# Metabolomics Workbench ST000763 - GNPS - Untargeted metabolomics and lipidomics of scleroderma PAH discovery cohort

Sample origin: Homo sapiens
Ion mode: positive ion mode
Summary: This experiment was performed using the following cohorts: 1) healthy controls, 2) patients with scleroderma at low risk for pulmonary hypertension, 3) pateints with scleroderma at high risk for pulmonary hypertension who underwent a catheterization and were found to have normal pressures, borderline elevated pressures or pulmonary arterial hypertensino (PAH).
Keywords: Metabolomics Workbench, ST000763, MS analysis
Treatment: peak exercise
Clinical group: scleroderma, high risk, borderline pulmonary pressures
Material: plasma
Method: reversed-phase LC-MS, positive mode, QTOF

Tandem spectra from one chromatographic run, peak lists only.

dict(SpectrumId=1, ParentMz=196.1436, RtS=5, msms=[(69.9630, 13), (71.9416, 18), (73.0270, 8), (112.0495, 27), (113.9496, 100), (131.9629, 8), (154.0982, 14), (154.9765, 100), (179.0600, 8), (196.1425, 50)])

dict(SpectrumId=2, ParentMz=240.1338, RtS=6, msms=[(84.0864, 6), (85.0410, 27), (127.0878, 49), (180.9792, 9), (195.1214, 15), (198.0914, 9), (198.1278, 7), (223.1154, 13), (223.1573, 4), (240.1352, 100)])

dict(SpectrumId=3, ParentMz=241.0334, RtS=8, msms=[(85.0331, 9), (98.9707, 100), (127.0819, 9), (128.0836, 13), (139.9943, 32), (158.9888, 12), (159.0252, 17), (180.9701, 70), (199.1028, 5), (224.1246, 5)])

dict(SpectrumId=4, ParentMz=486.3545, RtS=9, msms=[(88.1119, 35), (100.1101, 2), (217.9666, 4), (260.0130, 2), (298.1660, 3), (299.1746, 2), (365.9665, 4), (399.2458, 14), (426.0501, 6), (486.3574, 100)])

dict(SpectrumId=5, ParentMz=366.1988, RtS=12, msms=[(88.0720, 2), (88.1092, 31), (181.0545, 6), (201.0369, 13), (223.0987, 9), (265.1261, 4), (279.0809, 100), (282.1696, 6), (324.1753, 3), (331.2411, 3)])

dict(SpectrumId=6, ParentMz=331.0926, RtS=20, msms=[(198.0823, 13), (210.0797, 12), (226.0761, 35), (242.0706, 14), (252.0549, 11), (253.0630, 22), (254.0701, 49), (256.0857, 14), (268.0854, 26), (270.0642, 100)])

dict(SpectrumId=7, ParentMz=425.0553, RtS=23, msms=[(229.0461, 5), (261.0496, 100), (343.0533, 9), (365.0969, 26), (425.0552, 50)])

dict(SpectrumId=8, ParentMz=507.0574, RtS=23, msms=[(261.0498, 100), (269.1353, 6), (277.0249, 4), (343.0526, 13), (343.1186, 3), (387.0777, 9), (422.0465, 2), (425.0533, 87), (507.0600, 32)])

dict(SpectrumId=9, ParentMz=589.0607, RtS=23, msms=[(261.0501, 100), (269.1367, 20), (303.1318, 8), (343.0517, 16), (343.1147, 12), (343.1956, 10), (373.0606, 8), (425.0543, 89), (499.1149, 11), (589.0611, 59)])

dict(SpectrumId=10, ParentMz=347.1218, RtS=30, msms=[(194.0849, 29), (195.0929, 38), (223.0843, 25), (239.0826, 39), (241.0976, 21), (253.0997, 47), (254.1054, 79), (271.1042, 32), (315.0980, 100), (347.1212, 87)])

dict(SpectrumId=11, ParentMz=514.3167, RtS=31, msms=[(83.0871, 5), (100.1134, 43), (119.0862, 25), (135.0801, 6), (281.1392, 5), (303.1205, 5), (321.1327, 2), (415.2121, 44), (512.6829, 2), (514.3148, 100)])

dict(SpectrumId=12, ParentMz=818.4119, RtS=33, msms=[(119.0862, 11), (135.0813, 3), (267.1228, 2), (281.1382, 6), (387.1798, 28), (404.2069, 15), (415.2110, 100), (432.2376, 46), (818.4074, 23)])

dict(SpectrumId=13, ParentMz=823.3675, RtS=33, msms=[(409.1609, 24), (437.1925, 100), (823.3635, 25)])

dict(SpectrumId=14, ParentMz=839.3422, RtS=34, msms=[(425.1353, 28), (437.1923, 8), (453.1671, 100), (839.3387, 22)])

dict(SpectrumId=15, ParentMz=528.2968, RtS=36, msms=[(114.0912, 12), (119.0865, 33), (281.1361, 11), (327.2032, 22), (394.0894, 10), (415.2081, 66), (468.1229, 15), (468.1476, 10), (511.3837, 11), (528.2935, 100)])

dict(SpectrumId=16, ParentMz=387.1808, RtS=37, msms=[(105.0712, 55), (119.0496, 2), (121.0655, 10), (175.0159, 14), (231.0791, 2), (267.1225, 4), (275.0683, 4), (281.1043, 3), (331.1308, 35), (387.1856, 100)])

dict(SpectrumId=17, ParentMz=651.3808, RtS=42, msms=[(86.0976, 5), (219.1773, 2), (235.1803, 100), (236.1840, 86), (237.1875, 30), (337.1072, 4), (437.1946, 20), (438.1956, 3)])

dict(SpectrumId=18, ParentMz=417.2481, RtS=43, msms=[(91.0551, 3), (107.0869, 3), (119.0866, 100), (120.0898, 67), (121.0932, 17), (133.0659, 3), (135.0811, 12), (136.0844, 8), (137.0867, 4), (283.1445, 5)])

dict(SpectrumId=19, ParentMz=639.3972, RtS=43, msms=[(119.0847, 5), (224.1281, 8), (224.1745, 6), (225.1366, 6), (225.1957, 100), (415.2182, 9), (437.1885, 11), (535.1638, 13), (579.2684, 6), (639.4008, 56)])

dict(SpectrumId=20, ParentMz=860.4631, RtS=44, msms=[(119.0863, 9), (133.1025, 6), (281.1410, 4), (295.1547, 3), (415.2126, 42), (429.2271, 100), (432.2379, 18), (446.2529, 60), (473.2584, 3), (474.2729, 6)])

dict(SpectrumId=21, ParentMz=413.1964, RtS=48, msms=[(105.0695, 6), (111.0485, 4), (133.0656, 100), (151.0768, 5), (261.1188, 6), (263.1294, 28), (279.1254, 70), (395.1831, 6), (396.3161, 8), (413.1977, 91)])

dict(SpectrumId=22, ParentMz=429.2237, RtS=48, msms=[(83.0519, 2), (105.0737, 2), (119.0860, 39), (133.0636, 4), (133.1026, 37), (135.0838, 5), (149.0984, 3), (313.1205, 35), (369.1830, 36), (429.2272, 100)])

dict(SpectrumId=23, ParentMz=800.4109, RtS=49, msms=[(119.0871, 8), (281.1383, 7), (313.1209, 12), (351.1985, 2), (369.1830, 59), (386.2118, 27), (397.2013, 2), (415.2134, 100), (432.2368, 26), (800.4194, 25)])

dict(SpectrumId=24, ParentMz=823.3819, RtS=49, msms=[(407.1829, 8), (408.1884, 10), (409.1711, 38), (409.2412, 3), (437.1953, 100), (438.1990, 12), (439.2004, 8), (823.3835, 59)])

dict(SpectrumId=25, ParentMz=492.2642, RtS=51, msms=[(88.1135, 20), (184.0739, 11), (307.1082, 8), (363.1696, 25), (419.2363, 13), (447.2031, 21), (475.1994, 8), (475.2309, 7), (475.2943, 20), (492.2607, 100)])

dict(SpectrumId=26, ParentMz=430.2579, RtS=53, msms=[(88.1132, 24), (119.0867, 4), (133.0649, 83), (251.1286, 63), (263.1273, 8), (279.1220, 24), (385.2030, 11), (395.1892, 5), (413.1958, 40), (430.2589, 100)])

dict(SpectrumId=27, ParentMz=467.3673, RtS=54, msms=[(389.3456, 22), (393.0833, 23), (394.0915, 95), (403.3574, 36), (407.1763, 21), (413.3447, 17), (431.3529, 64), (449.3680, 37), (450.1523, 100), (467.3731, 98)])

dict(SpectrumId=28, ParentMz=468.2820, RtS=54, msms=[(100.1123, 45), (104.1087, 9), (184.0737, 100), (239.1552, 6), (283.1778, 19), (395.1104, 11), (415.3335, 6), (450.2990, 19), (451.1642, 20), (451.3613, 20)])

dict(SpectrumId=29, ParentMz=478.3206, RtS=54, msms=[(88.1135, 1), (119.0850, 3), (165.0307, 1), (353.1826, 2), (433.1801, 6), (434.2630, 3), (437.1921, 4), (449.2758, 1), (461.2238, 15), (478.3215, 100)])

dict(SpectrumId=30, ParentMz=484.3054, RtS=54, msms=[(88.0766, 4), (88.1135, 28), (100.1131, 19), (133.0654, 4), (251.1286, 7), (413.3416, 2), (431.3547, 4), (449.3625, 3), (467.3705, 3), (484.3038, 100)])

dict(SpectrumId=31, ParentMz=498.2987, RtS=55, msms=[(83.0868, 7), (100.1130, 100), (101.1121, 10), (102.1288, 68), (119.0844, 11), (283.1767, 7), (399.2127, 21), (399.2595, 7), (438.1910, 17), (481.3609, 9)])

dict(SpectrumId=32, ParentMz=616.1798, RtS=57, msms=[(133.0843, 1), (459.2759, 1), (498.1497, 1), (556.2607, 1), (557.1649, 10), (599.4380, 2), (616.1748, 100)])

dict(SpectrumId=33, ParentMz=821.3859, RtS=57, msms=[(407.1827, 100), (437.1934, 88), (479.2409, 7), (821.3851, 45)])

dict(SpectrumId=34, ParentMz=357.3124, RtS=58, msms=[(59.0628, 100), (88.1131, 14), (227.0447, 35), (228.0500, 21), (253.1449, 9), (270.1431, 10), (283.1005, 8), (284.1119, 55), (340.1737, 97), (357.3153, 80)])

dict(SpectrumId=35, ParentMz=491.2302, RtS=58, msms=[(59.0633, 17), (100.1136, 4), (104.1071, 2), (429.1732, 2), (431.0877, 2), (431.2474, 5), (432.2093, 4), (432.2335, 7), (473.3622, 6), (491.2345, 100)])

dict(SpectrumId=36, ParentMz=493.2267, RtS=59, msms=[(59.0619, 9), (88.1141, 8), (184.0736, 7), (335.1240, 35), (363.1718, 8), (364.1709, 9), (420.2303, 12), (449.1517, 6), (476.3013, 14), (493.2296, 100)])

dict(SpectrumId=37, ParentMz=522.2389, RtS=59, msms=[(105.0698, 7), (260.9935, 5), (265.1065, 4), (337.0260, 10), (385.1668, 5), (393.0872, 44), (437.1926, 4), (449.1496, 100), (505.2210, 44), (522.2448, 40)])

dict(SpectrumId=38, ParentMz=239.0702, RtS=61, msms=[(84.0813, 77), (105.0350, 79), (127.0485, 100), (154.0843, 69), (155.0442, 82), (163.0766, 46), (170.0783, 69), (197.0928, 88), (197.1409, 52), (221.1959, 47)])

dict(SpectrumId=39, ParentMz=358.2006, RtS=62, msms=[(59.0633, 2), (91.0556, 8), (149.0228, 16), (152.0619, 2), (173.1315, 2), (205.0860, 12), (239.0655, 2), (313.1434, 33), (341.0924, 28), (358.2010, 100)])

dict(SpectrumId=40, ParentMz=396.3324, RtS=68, msms=[(88.1138, 5), (89.0612, 16), (100.1109, 10), (130.1635, 5), (133.0849, 16), (177.1151, 5), (229.2115, 8), (239.1493, 49), (295.1840, 5), (379.3047, 100)])

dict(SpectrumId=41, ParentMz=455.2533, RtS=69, msms=[(59.0630, 48), (100.1118, 1), (119.0830, 4), (133.0643, 2), (335.1429, 2), (366.3311, 1), (397.2156, 1), (401.3391, 3), (419.3492, 3), (455.2531, 100)])

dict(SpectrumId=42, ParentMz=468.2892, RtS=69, msms=[(88.1133, 53), (100.1150, 32), (177.1161, 41), (184.0721, 100), (283.1690, 35), (408.1984, 53), (415.0323, 36), (415.3171, 31), (451.2672, 59), (451.3629, 44)])

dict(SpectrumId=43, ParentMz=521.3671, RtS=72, msms=[(86.0975, 3), (104.1078, 13), (105.1105, 3), (125.0006, 5), (184.0741, 100), (185.0774, 29), (338.2801, 3), (444.2622, 2), (503.3335, 39)])

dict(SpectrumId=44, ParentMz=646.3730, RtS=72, msms=[(100.1137, 5), (133.0654, 3), (279.1243, 3), (413.1922, 13), (545.3457, 8), (547.2670, 6), (585.1917, 4), (586.2629, 3), (644.2874, 3), (646.3749, 100)])

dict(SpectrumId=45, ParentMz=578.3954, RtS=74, msms=[(104.1079, 2), (184.0732, 14), (451.1657, 3), (502.3289, 6), (520.3391, 100), (561.2737, 2), (578.3923, 14)])

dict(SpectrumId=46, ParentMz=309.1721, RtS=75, msms=[(127.0902, 13), (133.0667, 100), (159.1150, 23), (201.0942, 10), (231.1039, 95), (249.1131, 58), (267.1446, 13), (281.2128, 26), (292.2565, 33), (309.1732, 32)])

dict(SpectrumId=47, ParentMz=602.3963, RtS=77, msms=[(184.0730, 10), (526.3305, 6), (544.3396, 100), (602.3934, 13)])

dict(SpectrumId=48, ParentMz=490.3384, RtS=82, msms=[(88.0757, 11), (88.1130, 100), (490.3338, 75)])

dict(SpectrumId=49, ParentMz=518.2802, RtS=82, msms=[(86.0984, 2), (88.1131, 7), (146.9817, 24), (257.2483, 2), (313.2741, 38), (459.2491, 100)])

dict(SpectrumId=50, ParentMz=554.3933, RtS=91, msms=[(104.1077, 3), (184.0733, 14), (478.3280, 7), (496.3406, 100), (554.3943, 13)])

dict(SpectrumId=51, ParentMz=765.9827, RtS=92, msms=[(459.2470, 30), (518.3225, 100), (519.3214, 5), (765.9818, 20)])

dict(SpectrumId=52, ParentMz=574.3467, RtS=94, msms=[(119.0866, 9), (184.0727, 27), (271.1336, 4), (289.1446, 3), (421.2078, 4), (423.2093, 5), (423.2239, 8), (513.1932, 3), (557.2959, 26), (574.3460, 100)])

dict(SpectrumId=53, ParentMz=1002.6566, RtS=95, msms=[(459.2467, 1), (478.3276, 1), (496.3380, 9), (510.3563, 1), (518.3187, 6), (519.3239, 1), (754.9958, 1), (991.6704, 30), (992.6762, 3), (1002.6553, 100)])

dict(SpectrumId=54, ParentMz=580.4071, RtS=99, msms=[(184.0736, 13), (504.3454, 6), (522.3564, 100), (580.4080, 17)])

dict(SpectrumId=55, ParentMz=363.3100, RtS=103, msms=[(89.0622, 17), (133.0862, 15), (177.1133, 9), (177.1217, 9), (195.1216, 100), (280.1353, 14), (280.2052, 28), (280.2123, 12), (328.2256, 10), (363.3062, 71)])

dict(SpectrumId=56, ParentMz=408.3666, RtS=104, msms=[(113.1337, 4), (149.0236, 44), (167.0336, 8), (195.1222, 19), (307.1672, 4), (309.1659, 6), (363.3143, 10), (391.2868, 35), (391.3446, 5), (408.3679, 100)])

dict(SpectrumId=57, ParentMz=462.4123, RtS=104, msms=[(100.1131, 27), (282.1812, 5), (297.2306, 4), (341.0185, 4), (343.2002, 3), (417.2129, 4), (445.1256, 3), (445.1921, 7), (445.2210, 3), (462.4156, 100)])

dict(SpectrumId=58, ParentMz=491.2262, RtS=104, msms=[(100.1107, 5), (117.0094, 6), (147.0141, 3), (165.0315, 10), (183.0413, 16), (229.0023, 37), (379.1032, 9), (433.7946, 5), (435.1690, 100), (491.2332, 40)])

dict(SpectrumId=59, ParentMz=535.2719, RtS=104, msms=[(59.0638, 14), (119.0897, 3), (414.9650, 3), (419.2354, 2), (476.2335, 2), (477.2169, 2), (499.3744, 2), (517.3856, 5), (518.2613, 13), (535.2707, 100)])

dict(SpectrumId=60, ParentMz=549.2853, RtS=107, msms=[(59.0622, 6), (119.0860, 1), (184.0722, 5), (185.0747, 1), (435.1763, 2), (437.1947, 15), (490.2468, 1), (531.3617, 2), (532.2811, 2), (549.2844, 100)])

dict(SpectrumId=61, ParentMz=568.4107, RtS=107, msms=[(184.0728, 26), (492.3441, 5), (510.3557, 100), (568.4085, 17)])

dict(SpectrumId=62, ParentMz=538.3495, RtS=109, msms=[(100.1128, 21), (259.0119, 39), (439.2516, 29), (465.1829, 36), (478.1827, 11), (480.3470, 100), (503.4131, 31), (521.4211, 26), (532.3384, 11), (538.3522, 64)])

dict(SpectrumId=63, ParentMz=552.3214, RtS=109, msms=[(88.0743, 2), (88.1136, 26), (223.1455, 2), (235.1471, 10), (237.1629, 7), (331.1483, 8), (465.2215, 6), (509.2635, 4), (535.3102, 4), (552.3210, 100)])

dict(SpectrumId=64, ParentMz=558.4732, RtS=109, msms=[(207.1740, 14), (245.2264, 14), (263.2374, 15), (281.2473, 100), (299.2596, 26), (317.2698, 64), (417.2999, 22), (523.4350, 50), (541.4472, 35), (558.4691, 58)])

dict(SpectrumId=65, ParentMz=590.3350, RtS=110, msms=[(100.1125, 5), (165.0299, 2), (183.0425, 6), (229.0026, 18), (379.1098, 5), (435.1701, 82), (473.2675, 4), (491.2326, 21), (532.3405, 10), (590.3326, 100)])

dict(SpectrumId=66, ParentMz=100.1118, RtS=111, msms=[(53.0428, 3), (55.0574, 100), (83.0871, 81), (100.1137, 86)])

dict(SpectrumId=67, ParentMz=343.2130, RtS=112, msms=[(88.1111, 13), (111.0115, 9), (139.0025, 100), (157.0131, 70), (171.1124, 8), (213.0764, 20), (213.0987, 9), (242.0966, 18), (256.1758, 9), (269.1411, 23)])

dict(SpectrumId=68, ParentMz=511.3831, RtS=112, msms=[(86.0982, 4), (104.1082, 21), (105.1112, 6), (125.0003, 6), (184.0740, 100), (185.0769, 30), (328.2938, 7), (434.2772, 3), (493.3498, 56), (509.7371, 3)])

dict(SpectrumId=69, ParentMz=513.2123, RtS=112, msms=[(184.0735, 4), (185.0778, 3), (186.0783, 2), (393.1768, 3), (455.6982, 2), (457.1525, 100), (495.3511, 4), (513.2133, 40)])

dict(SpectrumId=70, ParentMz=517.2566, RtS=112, msms=[(119.0874, 19), (414.2720, 13), (443.2400, 8), (457.2946, 15), (458.2959, 100), (460.2591, 7), (500.2740, 7), (500.3123, 6), (502.3338, 7), (517.2614, 87)])

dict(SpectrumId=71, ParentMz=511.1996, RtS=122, msms=[(86.0998, 1), (104.1083, 5), (105.1095, 2), (125.0027, 1), (184.0733, 25), (185.0753, 7), (328.2932, 2), (455.1359, 55), (493.3470, 13), (511.1965, 100)])

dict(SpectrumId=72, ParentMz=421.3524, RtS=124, msms=[(89.0631, 24), (133.0863, 30), (239.1512, 100), (256.9999, 24), (326.0462, 16), (330.1611, 33), (362.2289, 17), (404.2281, 15), (404.2455, 17), (421.3558, 86)])

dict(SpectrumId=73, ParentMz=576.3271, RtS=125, msms=[(88.1135, 32), (119.0861, 37), (133.0648, 9), (263.1281, 16), (307.1172, 5), (397.2017, 16), (411.1778, 9), (433.1541, 5), (531.2733, 86), (576.3252, 100)])

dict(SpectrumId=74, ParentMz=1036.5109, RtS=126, msms=[(119.0853, 4), (263.1266, 2), (307.1160, 2), (397.2024, 6), (411.1799, 4), (531.2746, 100), (548.3005, 43), (1036.5078, 30)])

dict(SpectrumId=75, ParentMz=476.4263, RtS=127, msms=[(100.1126, 21), (295.1935, 20), (296.1978, 40), (355.2193, 4), (356.2198, 19), (416.2729, 2), (416.3152, 2), (420.2366, 2), (459.2762, 2), (476.4313, 100)])

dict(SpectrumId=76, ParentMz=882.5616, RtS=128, msms=[(195.1228, 35), (377.3258, 69), (394.3533, 100), (532.2797, 26), (533.2762, 24), (546.3519, 8), (549.2972, 8), (550.3046, 12), (553.2577, 5), (882.5593, 40)])

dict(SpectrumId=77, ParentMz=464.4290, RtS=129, msms=[(88.1134, 74), (171.1371, 81), (292.2994, 71), (310.3100, 44), (390.2775, 11), (411.3221, 7), (429.3293, 9), (446.3042, 40), (447.3443, 18), (464.4322, 100)])

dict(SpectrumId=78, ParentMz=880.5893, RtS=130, msms=[(119.0858, 5), (151.0957, 4), (350.3232, 7), (397.2003, 6), (411.1806, 5), (531.2705, 100), (546.3511, 5), (548.3022, 35), (820.5641, 8), (880.5887, 21)])

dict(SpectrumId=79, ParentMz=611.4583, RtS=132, msms=[(184.0731, 3), (280.2386, 3), (295.1955, 100), (313.2087, 3), (355.2151, 5), (524.3714, 17), (551.4370, 97), (558.4628, 6), (576.4728, 10), (594.4832, 8)])

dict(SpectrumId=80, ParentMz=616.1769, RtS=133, msms=[(337.2355, 1), (498.1454, 1), (556.4256, 1), (557.1627, 10), (558.4389, 1), (614.2585, 1), (616.1779, 100)])

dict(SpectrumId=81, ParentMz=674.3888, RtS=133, msms=[(171.0798, 13), (293.0815, 8), (357.0973, 9), (460.2761, 12), (461.2882, 18), (614.1810, 24), (615.3440, 7), (616.1710, 11), (639.3563, 49), (674.3969, 100)])

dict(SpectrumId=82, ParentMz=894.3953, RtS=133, msms=[(521.1383, 5), (594.1694, 10), (638.1584, 80), (656.1745, 5), (894.3992, 100)])

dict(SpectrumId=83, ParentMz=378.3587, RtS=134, msms=[(100.1135, 10), (151.0948, 15), (256.9690, 6), (279.0943, 41), (291.1788, 6), (295.1832, 5), (333.2978, 10), (361.2245, 6), (361.3112, 7), (378.3581, 100)])

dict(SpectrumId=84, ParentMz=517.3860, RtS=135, msms=[(133.0670, 4), (223.0542, 4), (237.1455, 11), (271.2016, 4), (349.1803, 6), (350.1812, 8), (405.1194, 13), (457.1883, 4), (461.1818, 32), (517.3844, 100)])

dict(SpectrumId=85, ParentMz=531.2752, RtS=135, msms=[(119.0861, 42), (133.0647, 9), (263.1305, 6), (279.1247, 3), (307.1208, 3), (380.1944, 3), (397.2005, 9), (411.1813, 7), (472.3073, 7), (531.2725, 100)])

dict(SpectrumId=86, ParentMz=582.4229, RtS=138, msms=[(104.1074, 2), (184.0731, 10), (506.3607, 8), (524.3714, 100), (582.4243, 13)])

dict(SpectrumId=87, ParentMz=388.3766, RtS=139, msms=[(100.1115, 74), (101.0577, 12), (111.0424, 17), (129.0544, 57), (147.0652, 21), (241.1794, 12), (259.1911, 29), (371.2231, 18), (371.3145, 100), (388.3782, 64)])

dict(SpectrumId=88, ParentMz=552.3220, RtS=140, msms=[(88.1126, 20), (184.0724, 5), (220.1262, 4), (223.1517, 3), (235.1473, 6), (331.1452, 8), (465.2244, 3), (496.3475, 4), (535.2875, 5), (552.3260, 100)])

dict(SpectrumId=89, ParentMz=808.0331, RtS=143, msms=[(487.2806, 21), (546.3530, 100), (547.3536, 3), (808.0331, 25)])

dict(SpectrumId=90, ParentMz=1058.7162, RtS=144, msms=[(104.1069, 5), (493.3368, 7), (524.3749, 19), (546.3494, 58), (547.3575, 9), (562.3009, 5), (618.4565, 5), (1047.7043, 8), (1047.7314, 11), (1058.7120, 100)])

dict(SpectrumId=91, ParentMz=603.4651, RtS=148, msms=[(321.2108, 100), (603.4647, 84)])

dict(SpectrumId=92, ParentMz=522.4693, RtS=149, msms=[(88.1128, 34), (104.1094, 10), (132.1406, 4), (184.0727, 19), (403.2202, 3), (435.1762, 5), (504.3455, 4), (505.4206, 4), (520.7209, 4), (522.4733, 100)])

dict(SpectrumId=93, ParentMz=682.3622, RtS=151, msms=[(337.0252, 1), (393.0881, 1), (525.1772, 3), (581.2419, 14), (637.3050, 28), (682.3624, 100)])

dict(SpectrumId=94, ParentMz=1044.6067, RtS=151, msms=[(195.1217, 2), (391.2840, 7), (391.3423, 5), (408.3692, 9), (581.2426, 9), (637.3055, 100), (654.3314, 43), (1044.6083, 20)])

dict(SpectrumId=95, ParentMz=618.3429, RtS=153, msms=[(88.0771, 10), (88.1133, 99), (119.0864, 20), (133.0670, 5), (235.1496, 4), (263.1304, 9), (307.1151, 3), (397.2038, 12), (411.1812, 5), (531.2759, 100)])

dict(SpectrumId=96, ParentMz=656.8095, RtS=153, msms=[(525.1815, 9), (527.1873, 9), (581.2407, 37), (582.2440, 9), (583.2481, 38), (637.3052, 95), (639.3099, 100), (640.3113, 30), (654.3284, 13), (656.8088, 28)])

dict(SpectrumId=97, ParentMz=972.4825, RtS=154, msms=[(525.1815, 2), (581.2427, 17), (637.3052, 100), (638.3105, 10), (654.3323, 33), (655.3315, 4), (972.4817, 23)])

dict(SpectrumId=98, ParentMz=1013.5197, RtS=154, msms=[(100.1129, 3), (581.2413, 14), (637.3066, 96), (638.3101, 10), (654.3323, 22), (659.2841, 3), (736.4088, 100), (737.4152, 9), (974.9347, 10), (1013.5175, 38)])

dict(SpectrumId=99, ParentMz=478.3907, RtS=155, msms=[(88.0762, 9), (88.0832, 2), (88.1131, 100), (478.3855, 74)])

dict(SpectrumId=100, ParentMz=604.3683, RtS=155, msms=[(74.0975, 16), (119.0845, 4), (133.0644, 2), (263.1253, 3), (440.1469, 2), (487.2805, 4), (531.2733, 25), (569.3398, 4), (569.4307, 2), (604.3629, 100)])

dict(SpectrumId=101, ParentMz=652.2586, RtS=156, msms=[(184.0717, 16), (185.0788, 3), (635.2471, 3), (635.2911, 100), (635.3337, 6), (637.3084, 12)])

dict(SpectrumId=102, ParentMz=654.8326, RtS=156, msms=[(337.0235, 6), (393.0861, 5), (469.1179, 3), (525.1794, 16), (526.1828, 6), (581.2408, 54), (582.2454, 26), (637.3032, 100), (638.3080, 85), (654.8301, 4)])

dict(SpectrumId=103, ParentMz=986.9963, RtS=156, msms=[(581.2407, 14), (582.2456, 6), (637.3015, 100), (638.3047, 54), (654.3308, 18), (655.3298, 9), (682.3604, 100), (683.3678, 47), (684.3652, 3), (986.9987, 34)])

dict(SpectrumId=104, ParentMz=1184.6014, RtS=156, msms=[(119.0854, 3), (397.2002, 6), (411.1800, 3), (531.2737, 100), (548.3000, 10), (637.3047, 12), (654.3309, 4), (1184.5972, 46)])

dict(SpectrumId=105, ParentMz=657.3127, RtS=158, msms=[(527.1859, 4), (528.1871, 6), (581.2422, 7), (582.2445, 6), (583.2479, 9), (584.2515, 30), (637.3015, 14), (638.3112, 12), (639.3127, 5), (640.3145, 100)])

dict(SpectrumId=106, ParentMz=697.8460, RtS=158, msms=[(393.0868, 3), (525.1826, 8), (526.1730, 3), (581.2426, 41), (582.2461, 27), (636.2587, 7), (637.3015, 97), (638.1641, 8), (638.3068, 100), (659.2897, 23)])

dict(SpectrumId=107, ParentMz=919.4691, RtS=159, msms=[(283.1261, 5), (531.2743, 51), (581.2302, 29), (582.2490, 16), (637.3068, 100), (638.3129, 61), (654.3356, 12), (659.2781, 10), (859.3965, 7), (859.4545, 7)])

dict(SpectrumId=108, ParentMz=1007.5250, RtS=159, msms=[(369.2959, 96), (370.3020, 100), (371.2993, 32), (617.1706, 21), (637.3001, 56), (659.2765, 18), (724.4089, 56), (887.6852, 16), (947.5186, 46), (1007.5140, 29)])

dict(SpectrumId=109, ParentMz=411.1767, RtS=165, msms=[(84.0796, 28), (88.1109, 22), (105.0645, 24), (133.0624, 100), (150.0284, 38), (151.0258, 71), (243.0910, 24), (263.0556, 37), (277.1014, 38), (393.3644, 30)])

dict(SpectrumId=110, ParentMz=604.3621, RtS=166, msms=[(74.0983, 17), (119.0851, 2), (263.1219, 1), (324.2684, 1), (397.2086, 3), (411.1884, 1), (413.2630, 1), (531.2757, 12), (559.3008, 2), (604.3633, 100)])

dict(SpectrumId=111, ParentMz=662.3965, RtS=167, msms=[(88.0766, 1), (88.1133, 11), (132.1116, 1), (132.1409, 1), (184.0725, 2), (377.0873, 2), (433.1571, 4), (617.1783, 2), (645.3602, 2), (662.3948, 100)])

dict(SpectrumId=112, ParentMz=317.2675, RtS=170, msms=[(86.0979, 41), (128.9492, 37), (147.1187, 28), (196.9162, 100), (196.9861, 24), (245.2239, 33), (256.9557, 34), (256.9632, 81), (272.1351, 28), (281.2453, 46)])

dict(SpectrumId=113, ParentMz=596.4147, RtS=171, msms=[(137.0597, 19), (403.3563, 71), (427.3595, 5), (468.3586, 7), (543.3710, 18), (543.4699, 5), (561.4813, 31), (578.4850, 5), (579.4937, 8), (596.4117, 100)])

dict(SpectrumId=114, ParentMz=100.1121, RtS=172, msms=[(53.0400, 2), (55.0573, 100), (59.0643, 2), (83.0874, 75), (100.1144, 78)])

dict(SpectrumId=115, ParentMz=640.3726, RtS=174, msms=[(100.1132, 3), (101.1095, 3), (102.1275, 17), (541.2757, 3), (541.3652, 3), (543.0797, 4), (591.4647, 2), (605.5031, 6), (623.5396, 4), (640.3740, 100)])

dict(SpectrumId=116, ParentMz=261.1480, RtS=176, msms=[(98.9751, 100), (99.9771, 29), (140.0006, 34), (141.0414, 25), (158.9931, 38), (159.0318, 38), (159.9970, 35), (160.0303, 19), (201.0959, 18), (261.1486, 38)])

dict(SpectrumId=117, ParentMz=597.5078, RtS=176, msms=[(281.2466, 25), (317.2649, 17), (455.1324, 27), (537.2806, 43), (544.4701, 23), (562.4864, 100), (579.4312, 11), (579.5003, 18), (580.4969, 39), (597.5165, 35)])

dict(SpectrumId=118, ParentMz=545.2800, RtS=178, msms=[(165.0317, 3), (183.0405, 15), (229.0009, 37), (361.0933, 2), (379.1047, 11), (435.1696, 100), (545.2787, 44)])
